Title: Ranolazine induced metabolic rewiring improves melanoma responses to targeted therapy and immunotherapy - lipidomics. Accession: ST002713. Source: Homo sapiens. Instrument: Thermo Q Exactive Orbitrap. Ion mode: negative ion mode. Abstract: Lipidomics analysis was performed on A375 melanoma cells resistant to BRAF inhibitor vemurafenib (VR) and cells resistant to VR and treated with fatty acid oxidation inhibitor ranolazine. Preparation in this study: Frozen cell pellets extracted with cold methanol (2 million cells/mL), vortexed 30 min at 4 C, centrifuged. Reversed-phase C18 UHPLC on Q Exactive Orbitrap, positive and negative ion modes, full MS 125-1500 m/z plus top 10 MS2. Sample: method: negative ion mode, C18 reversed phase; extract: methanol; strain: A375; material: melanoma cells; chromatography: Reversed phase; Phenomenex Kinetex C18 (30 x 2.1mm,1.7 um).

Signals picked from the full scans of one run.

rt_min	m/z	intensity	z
0.26	340.917	3.8e6	-
0.26	502.944	3.4e6	-
0.26	446.964	3.2e6	-
0.26	422.920	2.8e6	1
0.26	198.975	2.8e6	-
0.26	422.938	2.8e6	-
0.26	258.931	2.7e6	-
0.26	584.947	2.7e6	-
0.26	480.897	2.3e6	-
0.26	478.899	2.3e6	-
0.26	560.902	2.2e6	-
0.26	398.875	2.1e6	-
0.26	504.941	2.0e6	-
0.26	666.950	2.0e6	1
0.26	562.900	2.0e6	-
0.26	504.923	1.9e6	-
0.26	260.910	1.7e6	-
0.26	480.878	1.7e6	-
0.26	200.954	1.6e6	-
0.26	586.945	1.5e6	-
0.26	400.872	1.3e6	-
0.26	318.869	1.3e6	-
0.26	342.913	1.2e6	-
0.26	260.976	1.1e6	-
0.26	724.909	1.0e6	-
0.26	200.972	9.9e5	-
0.26	458.831	9.3e5	-
0.26	482.876	8.7e5	-
0.26	586.925	8.4e5	-
0.26	342.896	8.3e5	-
0.26	562.881	8.3e5	-
0.26	424.899	7.6e5	-
0.26	260.893	7.5e5	-
0.26	562.816	7.3e5	-
0.26	400.890	7.0e5	-
0.26	784.865	6.8e5	-
0.26	212.090	6.6e5	-
0.26	502.861	6.6e5	-
0.26	171.027	6.6e5	-
0.26	620.776	6.2e5	-
